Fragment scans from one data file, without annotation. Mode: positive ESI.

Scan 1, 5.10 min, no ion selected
[538.6667,11] [609.8000,46] [610.0000,54] [610.3107,89]
[610.6654,100] [611.0000,37] [611.2952,31] [611.6815,46]
[612.0000,31] [612.2833,20] [612.6572,14] [614.2000,11]
[626.0000,14] [683.8000,17] [684.0000,23] [684.3066,23]
[684.7000,14] [685.6909,17] [686.3400,20] [686.7200,17]
[724.4000,20] [724.7333,34] [725.0000,23] [750.7111,14]
[752.3428,14] [760.2000,23] [760.6000,26] [833.6000,14]

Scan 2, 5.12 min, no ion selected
[540.0000,50] [540.8000,50] [584.2000,50] [611.2000,50]
[615.0000,50] [636.8000,50] [660.4000,50] [732.4000,50]
[734.0000,50] [744.8000,75] [768.8000,75] [769.6000,100]
[790.0000,50] [791.8000,50] [849.6000,25] [871.8000,50]
[895.2667,50] [897.0000,50] [897.2000,75] [897.6000,75]
[898.6000,75] [901.2000,50] [911.8000,75] [921.4000,50]
[924.4000,75] [925.6667,50] [944.7333,50] [949.8000,50]

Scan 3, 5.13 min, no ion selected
[565.7000,33] [566.6000,33] [567.4000,33] [583.0000,33]
[587.0000,33] [587.6000,33] [593.4000,33] [593.6000,33]
[594.0000,33] [594.2000,33] [611.8000,33] [637.8000,33]
[647.6000,33] [648.0000,67] [665.6000,33] [667.4000,33]
[673.4000,33] [674.6000,33] [688.8000,33] [719.2000,67]
[732.6000,100] [733.4000,33] [753.0000,33] [756.2000,33]
[829.0000,67] [870.4000,67] [918.2000,67] [934.2000,67]

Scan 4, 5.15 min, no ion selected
[553.6000,12] [594.6000,12] [610.6000,18] [683.2000,12]
[687.4000,100] [698.2000,12] [718.8000,12] [747.0000,12]
[770.0000,18] [790.6667,12] [849.7333,12] [854.6000,12]
[871.2667,12] [873.2000,18] [874.4000,12] [875.4000,12]
[884.2000,12] [885.6000,12] [895.2000,12] [896.4000,12]
[896.8000,24] [897.0000,18] [899.0000,18] [922.4000,18]
[923.2800,18] [925.4000,18] [926.6000,18] [950.0000,18]

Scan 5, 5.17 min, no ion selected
[612.6572,26] [703.0000,42] [703.2571,26] [740.4000,32]
[740.7059,47] [741.0000,37] [850.2000,26] [873.3000,26]
[875.0000,26] [877.3428,26] [877.6000,26] [898.7250,26]
[899.0000,37] [899.3273,37] [900.2000,42] [901.0000,26]
[923.2000,53] [924.0000,26] [924.7200,32] [925.0000,100]
[925.2000,74] [926.4000,32] [926.6667,42] [927.0000,42]
[927.2800,63] [928.0000,32] [928.2000,37] [949.2600,37]

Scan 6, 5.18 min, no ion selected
[503.6000,12] [535.8000,53] [536.0000,29] [536.3417,100]
[536.7177,59] [537.0000,24] [537.3111,59] [537.6667,59]
[538.0000,24] [538.4000,24] [538.6800,18] [540.6000,18]
[605.7333,12] [610.0000,12] [610.3333,12] [610.6000,41]
[611.2800,18] [611.6000,18] [663.6000,24] [683.8000,12]
[702.6000,18] [754.8000,24] [759.0000,29] [759.8000,29]
[760.4000,29] [761.4000,18] [788.2000,29] [937.0000,18]

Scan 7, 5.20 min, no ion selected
[562.8000,50] [612.0000,50] [613.6000,50] [632.6000,50]
[642.8000,50] [648.4000,50] [658.0000,50] [665.0000,50]
[678.4000,50] [704.0000,50] [707.4000,50] [708.2000,50]
[709.0000,50] [722.8000,50] [764.8000,50] [767.2000,50]
[780.8000,50] [781.0000,50] [781.2000,50] [793.2000,50]
[799.6000,100] [808.2000,50] [874.6000,50] [875.8000,50]
[892.2000,50] [897.8000,50] [902.2000,100] [929.3000,100]

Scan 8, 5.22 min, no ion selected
[650.8000,67] [656.4000,67] [676.8000,67] [789.2000,100]
[797.0000,67] [808.0000,67] [837.0000,67] [849.8000,100]
[874.4000,33] [875.4000,67] [876.6000,33] [877.2000,67]
[886.0000,33] [889.3000,33] [890.2000,33] [892.2000,33]
[894.8000,33] [895.2000,33] [896.7333,67] [898.2667,67]
[903.6000,67] [919.4000,67] [921.6000,67] [924.4000,67]
[924.6667,67] [925.0000,100] [936.2000,67] [941.4000,67]

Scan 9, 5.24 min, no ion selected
[702.2889,19] [702.7143,31] [703.0000,23] [728.7200,23]
[729.2000,23] [730.2750,19] [731.0000,35] [731.7429,19]
[744.6727,27] [766.4000,65] [766.7120,54] [767.0000,100]
[767.2000,46] [768.0000,19] [768.2600,27] [831.0000,19]
[839.7429,19] [875.2000,19] [898.8000,31] [899.2600,27]
[899.7429,19] [924.7400,27] [925.0000,23] [925.2000,38]
[926.7333,31] [927.0000,31] [927.3059,35] [928.3200,23]

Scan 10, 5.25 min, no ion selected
[683.8000,11] [684.0000,15] [684.3220,32] [684.6761,40]
[685.0000,10] [685.3243,21] [685.7163,23] [686.0000,13]
[686.3052,9] [686.6588,11] [757.7222,10] [758.3242,16]
[758.6000,16] [759.0000,9] [759.7333,11] [760.4000,14]
[768.2973,34] [768.7242,69] [769.0000,100] [769.2000,49]
[769.7048,20] [770.0000,13] [904.7027,17] [905.0000,19]
[905.7333,11] [906.6929,14] [908.4000,14] [908.8000,11]

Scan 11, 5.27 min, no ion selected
[536.4000,67] [536.8000,33] [537.2000,100] [537.8000,33]
[538.0000,100] [585.2000,33] [592.4000,33] [614.6000,33]
[615.0000,33] [626.6000,33] [647.4000,33] [685.4000,33]
[688.6000,67] [691.2000,33] [721.4000,33] [734.2000,33]
[750.0000,67] [750.4000,33] [751.0000,67] [751.6000,33]
[763.0000,33] [764.6000,33] [768.6000,33] [780.8000,33]
[784.0000,33] [784.2000,33] [838.8000,67] [912.0000,100]

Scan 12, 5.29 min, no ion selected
[537.8000,26] [538.0000,11] [538.2750,26] [539.0000,11]
[539.3000,11] [570.4000,11] [637.8000,11] [724.0000,16]
[724.3111,26] [724.6000,37] [725.0000,26] [725.2667,21]
[725.6000,11] [750.3273,37] [750.6667,42] [751.0000,11]
[751.2000,16] [752.0000,26] [752.3200,32] [752.7125,47]
[753.0000,100] [753.2000,53] [753.6857,21] [754.0000,26]
[754.2000,11] [769.2667,11] [775.0000,11] [780.4000,11]

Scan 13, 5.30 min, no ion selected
[600.4000,33] [604.0000,33] [637.8000,33] [724.4000,67]
[726.7333,67] [748.4000,33] [748.6000,33] [749.2000,33]
[750.0000,100] [794.2000,67] [815.0000,67] [828.2000,67]
[846.8000,33] [851.2000,33] [854.0000,33] [854.4000,33]
[858.6000,33] [862.6000,33] [863.8000,33] [864.8000,33]
[865.0000,33] [865.6000,33] [867.6000,33] [871.0000,33]
[889.2000,67] [900.3333,67] [921.2000,67] [948.2000,67]

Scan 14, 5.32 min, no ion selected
[544.4000,40] [605.8000,20] [609.2000,20] [620.6000,20]
[629.2000,20] [697.0000,20] [697.4000,20] [703.6000,20]
[709.0000,20] [716.6000,20] [717.0000,20] [718.6000,20]
[723.8000,20] [725.6000,40] [726.2000,100] [726.6000,40]
[727.2000,20] [750.0000,40] [752.0000,40] [786.8000,40]
[810.4000,20] [817.0000,40] [845.2000,20] [847.0000,20]
[849.0000,40] [864.0000,40] [870.4000,40] [927.2000,40]

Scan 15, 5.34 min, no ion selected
[719.0000,67] [733.2000,67] [829.6000,67] [832.0000,67]
[841.8000,67] [843.6000,100] [870.4000,33] [870.8000,33]
[871.8000,33] [875.0000,33] [878.0000,33] [879.8000,33]
[881.4000,33] [884.0000,33] [884.6000,67] [889.0000,33]
[890.4000,33] [896.8000,67] [900.8000,33] [902.0000,33]
[902.6000,33] [903.2000,67] [906.0000,33] [907.0000,33]
[916.2000,67] [926.3000,100] [929.4000,100] [944.6000,67]

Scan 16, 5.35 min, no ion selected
[615.4000,9] [627.6000,9] [642.8000,9] [643.0000,9]
[648.2000,9] [655.2000,9] [668.7333,9] [669.2000,9]
[715.6667,9] [719.2000,9] [721.6000,9] [747.2000,13]
[760.4000,9] [781.6000,9] [786.6000,9] [790.3091,52]
[790.7000,65] [791.0000,100] [791.2872,96] [791.6000,61]
[792.0000,30] [792.2909,52] [792.7000,13] [793.4000,9]
[794.2000,9] [797.0000,9] [832.6000,9] [927.2000,13]

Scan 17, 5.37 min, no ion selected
[622.0000,50] [627.0000,100] [653.8000,50] [654.6000,50]
[667.8000,100] [676.0000,100] [678.8000,50] [703.2000,50]
[718.8000,100] [737.0000,100] [737.6000,50] [740.2000,50]
[741.2000,50] [754.2000,50] [763.0000,50] [765.8000,50]
[803.4000,50] [808.8000,50] [816.0000,50] [817.2000,50]
[828.3333,100] [830.6000,50] [833.0000,50] [838.6000,50]
[840.4000,50] [856.8000,50] [857.6000,50] [917.6000,100]

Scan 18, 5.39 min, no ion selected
[521.6000,20] [745.8000,20] [748.3273,70] [748.7000,50]
[749.0000,100] [749.2667,20] [750.0000,20] [750.8000,20]
[762.8000,20] [773.0000,20] [774.0000,30] [774.4000,40]
[774.6750,50] [775.0000,80] [775.2000,50] [776.3286,90]
[776.6934,80] [777.0000,90] [777.3250,50] [777.6667,40]
[778.0000,80] [778.4000,40] [790.2000,30] [790.6667,20]
[792.2000,40] [805.6000,20] [838.4000,30] [884.8000,30]

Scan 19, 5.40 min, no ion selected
[688.6000,7] [721.4000,7] [750.0000,14] [750.3059,32]
[750.6953,39] [751.0000,46] [751.2000,21] [751.8000,21]
[752.6000,7] [753.2667,7] [764.0000,7] [764.7333,7]
[765.0000,7] [765.2667,7] [765.7333,7] [766.8000,7]
[776.4000,21] [776.7000,25] [777.0000,29] [777.2889,18]
[777.6857,14] [778.0000,29] [778.3250,54] [778.7167,100]
[779.0000,89] [779.2000,39] [780.0000,29] [807.0000,11]

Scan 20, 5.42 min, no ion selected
[575.0000,17] [724.8000,17] [736.4000,17] [752.2909,50]
[752.7375,92] [753.0000,100] [753.2000,67] [753.8000,33]
[754.0000,33] [768.2000,17] [774.8000,17] [776.4000,17]
[776.6000,33] [778.2667,17] [778.6000,58] [779.0000,42]
[780.0000,17] [780.4000,50] [780.7059,75] [781.0000,83]
[781.2750,42] [782.0000,58] [783.0000,17] [792.6000,17]
[794.3200,25] [807.0000,17] [807.2000,17] [949.2000,25]

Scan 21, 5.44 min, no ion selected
[536.2000,33] [556.4000,33] [572.2000,33] [577.4000,33]
[589.8000,33] [616.4000,33] [630.8000,33] [651.2000,33]
[656.2000,67] [677.2000,33] [688.2000,33] [751.7000,100]
[752.8000,67] [753.0000,67] [775.6000,67] [776.0000,67]
[777.3333,67] [778.4000,33] [779.2000,33] [779.8000,33]
[780.6000,33] [783.4000,33] [787.2000,33] [800.0000,33]
[811.2000,33] [845.0000,67] [847.8000,67] [881.6000,100]

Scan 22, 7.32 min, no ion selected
[480.8774,23] [481.2123,18] [481.6000,10] [496.2307,33]
[496.6000,30] [521.8000,19] [522.0000,28] [522.3008,36]
[522.6000,39] [523.3091,15] [523.7339,50] [524.0000,65]
[524.3066,98] [524.6664,100] [525.0000,36] [525.3165,56]
[525.6816,35] [526.0000,16] [526.3000,10] [536.0000,14]
[536.2974,12] [536.6667,17] [544.2952,13] [544.6000,13]
[549.7256,16] [550.0000,22] [550.2955,35] [550.6000,39]

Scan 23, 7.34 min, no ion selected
[732.7078,58] [734.3013,52] [734.7050,78] [735.0000,66]
[760.0000,84] [760.3013,100] [760.6976,87] [761.0000,83]
[761.2958,89] [761.7018,96] [762.0000,87] [762.2924,52]
[762.7093,64] [763.0000,57] [782.7061,60] [786.3069,62]
[786.7043,86] [787.0000,76] [787.7130,56] [788.0000,53]
[788.7075,62] [789.0000,54] [808.3086,50] [808.7031,75]
[809.0000,61] [810.0000,50] [810.7057,74] [811.0000,63]

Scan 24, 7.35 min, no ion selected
[520.3231,22] [520.7182,36] [521.0000,31] [521.2589,33]
[538.0000,17] [538.3242,50] [538.7178,92] [539.0000,100]
[539.2818,36] [604.2000,19] [622.8000,25] [623.2667,17]
[630.4000,25] [631.0000,28] [631.6000,17] [632.7333,22]
[633.0000,17] [648.2632,36] [648.7231,89] [649.0000,100]
[649.2667,78] [649.6714,25] [650.0000,22] [650.3182,36]
[650.7267,53] [651.0000,50] [651.2649,69] [651.6833,19]

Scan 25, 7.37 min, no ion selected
[537.6000,19] [538.3000,22] [609.7375,34] [610.0000,75]
[610.3032,100] [610.6682,91] [611.0000,50] [611.3357,59]
[611.6953,34] [612.3273,22] [612.6572,16] [684.3333,31]
[684.7000,25] [685.0000,25] [685.6000,19] [686.2714,28]
[686.6600,22] [724.7059,28] [725.0000,34] [725.2000,25]
[745.8000,22] [746.6000,16] [748.4000,19] [750.4000,19]
[751.0000,16] [758.8000,25] [759.7400,22] [760.3273,22]

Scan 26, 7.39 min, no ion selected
[522.8000,13] [524.4000,13] [540.4000,13] [542.0000,13]
[567.0000,13] [614.4000,20] [614.6000,13] [638.2000,100]
[706.6000,13] [762.7333,13] [769.0000,20] [769.4000,20]
[784.8000,13] [790.4000,13] [831.2000,13] [836.2000,20]
[871.0000,13] [897.0000,13] [897.4000,13] [898.6667,13]
[899.2667,13] [904.2000,13] [905.0000,20] [910.6000,13]
[917.2000,13] [919.0000,20] [922.8000,13] [926.4000,20]

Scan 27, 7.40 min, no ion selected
[616.4000,10] [653.2000,5] [655.2000,10] [664.2000,5]
[694.8000,10] [698.8000,5] [704.8000,5] [714.4000,5]
[717.8000,5] [719.0000,5] [740.8000,10] [747.2000,10]
[748.0000,10] [748.6000,10] [769.8000,5] [789.4000,5]
[792.8000,5] [794.4000,5] [794.6000,5] [795.2667,10]
[808.8000,5] [809.6000,5] [810.2000,5] [838.6000,5]
[862.6000,100] [881.4000,15] [895.0000,10] [949.4000,10]

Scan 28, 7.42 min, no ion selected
[567.2000,67] [584.4000,100] [639.0000,67] [763.0000,67]
[770.0000,67] [798.2000,67] [823.7333,67] [848.6667,67]
[873.2000,67] [874.4000,67] [874.8000,100] [876.0000,67]
[896.0000,67] [896.6000,100] [898.2000,67] [898.7000,67]
[899.0000,100] [901.0000,100] [906.4000,67] [911.4000,67]
[921.4000,67] [921.6000,67] [923.0000,100] [923.2000,100]
[924.8000,100] [925.0000,67] [925.2667,67] [936.2667,67]

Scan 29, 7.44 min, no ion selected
[703.3200,50] [741.0000,67] [742.0000,42] [877.6000,42]
[897.2000,42] [898.6909,50] [899.0000,42] [899.3000,58]
[900.0000,42] [900.2600,58] [900.6889,42] [901.0000,50]
[901.3000,42] [901.7429,42] [902.3000,50] [924.7333,83]
[925.0000,100] [925.4000,67] [926.3273,58] [926.6727,58]
[927.0000,75] [927.2909,50] [928.0000,67] [928.3091,50]
[929.2600,58] [948.2909,50] [949.0000,58] [949.2000,50]

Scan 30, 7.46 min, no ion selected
[520.3333,11] [535.7200,17] [536.0000,22] [536.3200,50]
[536.6000,100] [537.0000,28] [537.3333,67] [537.6000,83]
[538.0000,33] [538.4000,17] [538.6000,33] [539.4000,11]
[583.2000,11] [610.0000,17] [610.3333,11] [610.6857,22]
[611.0000,17] [611.3333,11] [686.0000,17] [755.0000,17]
[758.0000,22] [758.2750,28] [758.6000,17] [759.2000,22]
[759.6572,28] [797.0000,17] [880.6000,17] [890.4000,17]

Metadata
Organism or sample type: Homo sapiens
Acquired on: ABI Sciex 4000 QTrap
Strain: MM.1S
Setting: in vitro culture
Treatment: vehicle (DMSO)
Dose: 50 uM
Material: cultured cells
Time: 24 hours
Method: direct infusion, QTrap 4000, MPIS
Dataset: MM.1S Myeloma tumor cells and tumors made by subcutaneously injecting 1M Luc+/GFP+ MM.1S cells treated with 50 μM BMS309403 and Vehicle (PBS with a matched concentration of 5% DMSO)
